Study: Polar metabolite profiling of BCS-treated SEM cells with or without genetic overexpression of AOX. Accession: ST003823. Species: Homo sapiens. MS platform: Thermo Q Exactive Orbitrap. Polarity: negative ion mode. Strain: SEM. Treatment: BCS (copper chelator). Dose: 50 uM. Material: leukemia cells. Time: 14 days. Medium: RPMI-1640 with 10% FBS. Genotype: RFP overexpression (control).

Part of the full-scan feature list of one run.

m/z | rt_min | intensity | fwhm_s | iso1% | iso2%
307.015 | 4.93 | 1.4e6 | 6 | - | -
307.128 | 4.93 | 1.0e6 | 11 | - | -
214.995 | 4.96 | 1.4e6 | 12 | - | -
306.842 | 4.96 | 9.2e5 | 3 | - | -
259.872 | 4.96 | 6.6e5 | 4 | - | -
78.905 | 4.99 | 1.3e6 | 92 | - | -
243.985 | 4.99 | 1.2e6 | 16 | - | -
303.957 | 5.01 | 7.4e5 | 19 | - | -
152.984 | 5.06 | 1.3e6 | 6 | - | -
257.937 | 5.10 | 1.3e6 | 9 | - | -
353.975 | 5.13 | 1.0e6 | 4 | - | -
263.974 | 5.13 | 7.3e5 | 7 | - | -
305.978 | 5.16 | 1.1e6 | 7 | - | -
246.985 | 5.16 | 8.6e5 | 8 | - | -
167.988 | 5.18 | 1.3e6 | 13 | - | -
108.003 | 5.18 | 1.2e6 | 9 | - | -
138.943 | 5.18 | 1.2e6 | 22 | - | -
228.008 | 5.18 | 1.1e6 | 6 | - | -
138.968 | 5.21 | 1.3e6 | 16 | - | -
191.019 | 5.21 | 1.0e6 | 6 | - | -
275.013 | 5.23 | 1.0e6 | 7 | - | -
76.748 | 5.23 | 7.2e5 | 6 | - | -
243.989 | 5.25 | 1.3e6 | 13 | - | -
260.013 | 5.27 | 9.2e5 | 12 | - | -
229.016 | 5.28 | 1.0e6 | 6 | - | -
108.003 | 5.38 | 1.4e6 | 13 | - | -
241.974 | 5.38 | 1.4e6 | 3 | - | -
151.994 | 5.40 | 1.4e6 | 18 | - | -
243.989 | 5.40 | 9.5e5 | 18 | - | -
233.977 | 5.43 | 1.3e6 | 6 | - | -
399.959 | 5.43 | 1.1e6 | 4 | - | -
229.999 | 5.43 | 9.6e5 | 6 | - | -
76.748 | 5.43 | 8.1e5 | 6 | - | -
396.909 | 5.45 | 9.8e5 | 9 | - | -
350.953 | 5.54 | 8.3e5 | 15 | - | -
167.988 | 5.55 | 1.5e6 | 6 | - | -
188.984 | 5.55 | 1.3e6 | 6 | - | -
108.003 | 5.55 | 1.3e6 | 13 | - | -
112.987 | 5.55 | 1.2e6 | 6 | - | -
138.942 | 5.55 | 1.2e6 | 6 | - | -
